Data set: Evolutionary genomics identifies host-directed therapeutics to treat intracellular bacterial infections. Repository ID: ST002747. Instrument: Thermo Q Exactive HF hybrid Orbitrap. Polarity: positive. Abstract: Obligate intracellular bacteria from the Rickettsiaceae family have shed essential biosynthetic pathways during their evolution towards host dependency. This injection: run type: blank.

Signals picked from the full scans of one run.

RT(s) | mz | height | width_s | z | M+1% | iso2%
33 | 381.229 | 2.4e5 | 9 | - | - | -
33 | 379.210 | 2.2e5 | 7 | - | - | -
33 | 426.218 | 2.2e5 | 9 | - | - | -
33 | 564.338 | 2.2e5 | 7 | - | - | -
33 | 488.303 | 1.9e5 | 6 | - | - | -
33 | 606.349 | 1.7e5 | 6 | - | - | -
33 | 574.359 | 1.6e5 | 9 | - | - | -
33 | 543.314 | 1.6e5 | 4 | - | - | -
33 | 346.259 | 1.2e5 | 4 | - | - | -
33 | 401.157 | 4.2e5 | 4 | - | - | -
33 | 573.288 | 4.1e5 | 7 | - | - | -
33 | 436.290 | 4.1e5 | 9 | - | - | -
33 | 502.301 | 4.1e5 | 9 | - | - | -
33 | 441.247 | 3.7e5 | 8 | - | - | -
33 | 490.337 | 3.6e5 | 15 | - | - | -
33 | 460.271 | 3.5e5 | 7 | - | - | -
33 | 548.306 | 3.3e5 | 9 | - | - | -
33 | 485.272 | 3.1e5 | 7 | - | - | -
33 | 465.227 | 3.1e5 | 4 | - | - | -
33 | 407.204 | 3.0e5 | 6 | - | - | -
33 | 508.348 | 2.9e5 | 8 | - | - | -
33 | 479.262 | 2.8e5 | 12 | - | - | -
33 | 469.222 | 2.1e5 | 6 | - | - | -
33 | 242.211 | 1.9e5 | 5 | - | - | -
33 | 564.375 | 1.8e5 | 6 | - | - | -
33 | 492.353 | 1.5e5 | 6 | - | - | -
33 | 446.256 | 1.3e5 | 7 | - | - | -
33 | 460.308 | 1.2e5 | 8 | - | - | -
33 | 558.328 | 1.2e5 | 5 | - | - | -
34 | 390.229 | 4.3e5 | 3 | - | - | -
34 | 425.252 | 3.6e5 | 6 | - | - | -
34 | 246.243 | 3.3e5 | 3 | - | - | -
34 | 516.317 | 3.2e5 | 12 | - | - | -
34 | 351.215 | 2.9e5 | 5 | - | - | -
34 | 407.240 | 2.6e5 | 7 | - | - | -
34 | 418.261 | 2.6e5 | 9 | - | - | -
34 | 240.196 | 2.2e5 | 2 | - | - | -
34 | 629.315 | 1.8e5 | 7 | - | - | -
34 | 455.264 | 1.8e5 | 6 | - | - | -
34 | 519.336 | 1.6e5 | 6 | - | - | -
34 | 387.237 | 1.5e5 | 4 | - | - | -
34 | 578.390 | 1.3e5 | 6 | - | - | -
34 | 604.369 | 1.2e5 | 6 | - | - | -
34 | 411.236 | 3.6e5 | 7 | - | - | -
34 | 469.279 | 2.0e5 | 11 | - | - | -
34 | 327.216 | 1.8e5 | 5 | - | - | -
34 | 459.200 | 1.8e5 | 3 | - | - | -
34 | 530.332 | 1.8e5 | 11 | - | - | -
34 | 273.254 | 1.5e5 | 2 | - | - | -
34 | 505.319 | 1.4e5 | 3 | - | - | -
34 | 452.232 | 1.4e5 | 4 | - | - | -
34 | 223.169 | 1.3e5 | 26 | - | - | -
34 | 523.329 | 1.2e5 | 2 | - | - | -
35 | 500.322 | 2.7e5 | 9 | - | - | -
35 | 261.110 | 2.3e5 | 3 | - | - | -
35 | 537.267 | 2.0e5 | 12 | - | - | -
35 | 395.242 | 1.9e5 | 10 | - | - | -
35 | 337.199 | 1.8e5 | 6 | - | - | -
35 | 560.380 | 1.8e5 | 13 | - | - | -
35 | 271.227 | 1.7e5 | 2 | - | - | -
35 | 372.274 | 1.6e5 | 6 | - | - | -
35 | 527.264 | 1.2e5 | 4 | - | - | -
35 | 449.215 | 1.1e5 | 5 | - | - | -
35 | 521.273 | 1.1e5 | 6 | - | - | -
35 | 602.354 | 1.0e5 | 6 | - | - | -
35 | 453.227 | 2.7e5 | 5 | - | - | -
35 | 451.231 | 2.5e5 | 9 | - | - | -
35 | 541.299 | 2.2e5 | 12 | - | - | -
35 | 395.185 | 2.1e5 | 8 | - | - | -
35 | 576.375 | 1.9e5 | 7 | - | - | -
35 | 301.795 | 1.8e5 | 3 | - | - | -
35 | 351.238 | 1.8e5 | 2 | - | - | -
35 | 353.232 | 1.7e5 | 6 | - | - | -
35 | 523.289 | 1.7e5 | 17 | - | - | -
35 | 440.233 | 1.5e5 | 6 | - | - | -
35 | 620.364 | 1.4e5 | 6 | - | - | -
36 | 467.262 | 3.7e5 | 12 | - | - | -
36 | 504.353 | 3.2e5 | 15 | - | - | -
36 | 339.216 | 1.8e5 | 8 | - | - | -
36 | 373.220 | 1.6e5 | 5 | - | - | -
36 | 519.296 | 1.4e5 | 4 | - | - | -
36 | 627.336 | 1.4e5 | 6 | - | - | -
36 | 615.335 | 1.3e5 | 7 | - | - | -
36 | 588.338 | 9.1e4 | 5 | - | - | -
36 | 502.337 | 3.7e5 | 14 | - | - | -
36 | 539.283 | 2.4e5 | 11 | - | - | -
36 | 486.343 | 2.1e5 | 12 | - | - | -
36 | 558.364 | 1.7e5 | 7 | - | - | -
36 | 499.288 | 1.6e5 | 6 | - | - | -
36 | 365.232 | 1.4e5 | 5 | - | - | -
36 | 490.319 | 1.3e5 | 5 | - | - | -
36 | 315.178 | 1.0e5 | 4 | - | - | -
36 | 517.355 | 9.5e4 | 5 | - | - | -
36 | 553.299 | 1.8e5 | 7 | - | - | -
36 | 428.337 | 1.5e5 | 4 | - | - | -
36 | 472.364 | 1.2e5 | 9 | - | - | -
36 | 507.257 | 9.0e4 | 4 | - | - | -
36 | 470.277 | 8.8e4 | 3 | - | - | -
37 | 411.180 | 3.8e5 | 4 | - | - | -
37 | 434.256 | 3.4e5 | 4 | - | - | -
